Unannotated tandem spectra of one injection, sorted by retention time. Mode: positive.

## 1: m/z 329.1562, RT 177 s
# HIGH [above 30% of base peak]
329.1593
# MID [5-30%]
124.0795, 131.0246, 139.0048, 151.0758, 173.1375, 187.0398, 208.8883, 220.0952, 227.8454, 247.1685, 261.1476, 284.0399, 299.1595, 302.9721, 311.0662, 320.6591, 327.1548

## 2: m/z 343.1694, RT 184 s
# HIGH [above 30% of base peak]
343.1719
# MID [5-30%]
240.2345, 341.1832
# LOW [below 5%]
110.0640, 139.0726, 140.0649, 165.8615, 181.1217, 198.1140, 245.1634, 255.1246, 265.2025, 271.1200, 298.1696, 305.0608, 308.1765, 321.1898, 341.2659

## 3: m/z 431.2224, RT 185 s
# HIGH [above 30% of base peak]
431.2232
# MID [5-30%]
109.0205, 133.9823, 166.0180, 177.1171, 180.0642, 183.0948, 211.0570, 233.1087, 245.0938, 265.1509, 318.9540, 333.1017, 342.1271, 346.9371, 348.2247, 387.1699, 428.2677

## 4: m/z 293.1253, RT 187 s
# HIGH [above 30% of base peak]
134.0606, 151.0764, 159.1133, 160.1345, 202.0756, 207.1330, 208.1179, 219.1364, 233.1520, 263.1452, 291.1917
# MID [5-30%]
149.0958, 161.1357, 232.9932, 255.0593, 260.1287, 279.1501, 281.0454

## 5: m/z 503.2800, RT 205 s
# HIGH [above 30% of base peak]
503.2834
# MID [5-30%]
161.1004, 197.1143, 252.1496, 255.1546, 271.1148, 284.8688, 329.1549, 346.1737, 365.6977, 387.1929, 389.2599, 409.8262, 438.8828, 452.1111, 489.3134, 500.2209, 501.2491

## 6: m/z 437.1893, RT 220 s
# HIGH [above 30% of base peak]
437.1935
# MID [5-30%]
230.1489, 242.1279, 303.1204, 303.9352, 317.8879, 320.8900, 359.1536, 364.3131, 377.3361, 385.4402, 386.8951, 387.8862, 396.4231, 396.8692, 429.3652, 434.0588, 435.2123

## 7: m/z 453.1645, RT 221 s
# HIGH [above 30% of base peak]
453.1661
# MID [5-30%]
135.1202, 149.0980, 201.1001, 230.0794, 308.9873, 334.8542, 336.9225, 350.9406, 365.6515, 372.1577, 374.8619, 409.0081, 413.2646, 418.7215, 443.8328, 444.6718, 449.9927

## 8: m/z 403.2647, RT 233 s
# HIGH [above 30% of base peak]
403.2638
# MID [5-30%]
113.0045, 149.0591, 149.0955, 214.9461, 223.9381, 344.3278, 364.1193, 389.6521, 400.7025, 401.2764
# LOW [below 5%]
123.1100, 163.1147, 229.1453, 292.2590, 314.8505, 319.1951, 343.1728

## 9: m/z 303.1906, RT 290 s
# HIGH [above 30% of base peak]
303.1927
# MID [5-30%]
67.9400, 178.9867, 193.1202, 199.0424, 200.9480, 220.9432, 224.9940, 243.8874, 244.9485, 246.2304, 258.9396, 263.9044, 268.9496, 274.9428, 286.9485, 295.1861, 295.2442

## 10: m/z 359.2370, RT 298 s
# HIGH [above 30% of base peak]
359.2388
# MID [5-30%]
110.9680, 136.0823, 205.0058, 233.0267, 237.9256, 250.8682, 256.1222, 280.1721, 284.9294, 284.9664, 293.2029, 313.0173, 319.1566, 339.4047, 357.1429, 357.2026, 357.2610

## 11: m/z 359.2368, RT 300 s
# HIGH [above 30% of base peak]
359.2386
# MID [5-30%]
143.0654, 174.9018, 177.0324, 220.9286, 226.9539, 238.9466, 294.2433, 301.9371, 308.8830, 319.9465, 320.9228, 333.1599, 337.9104, 343.2003, 357.1484, 357.2030, 357.2691

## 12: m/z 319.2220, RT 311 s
# HIGH [above 30% of base peak]
319.2247
# MID [5-30%]
288.9311, 301.2115, 302.2188
# LOW [below 5%]
109.0641, 137.0894, 180.9974, 208.9514, 232.9354, 234.1247, 238.8535, 252.9277, 258.0463, 259.9548, 260.9222, 276.9304, 284.9393, 317.2967

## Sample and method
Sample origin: Cyanobacteria
Instrument: maXis
Preparation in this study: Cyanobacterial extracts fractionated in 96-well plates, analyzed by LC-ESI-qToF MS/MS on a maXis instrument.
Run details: method: LC-ESI-qToF MS/MS, maXis
Dataset: Cyanobacteria
MassIVE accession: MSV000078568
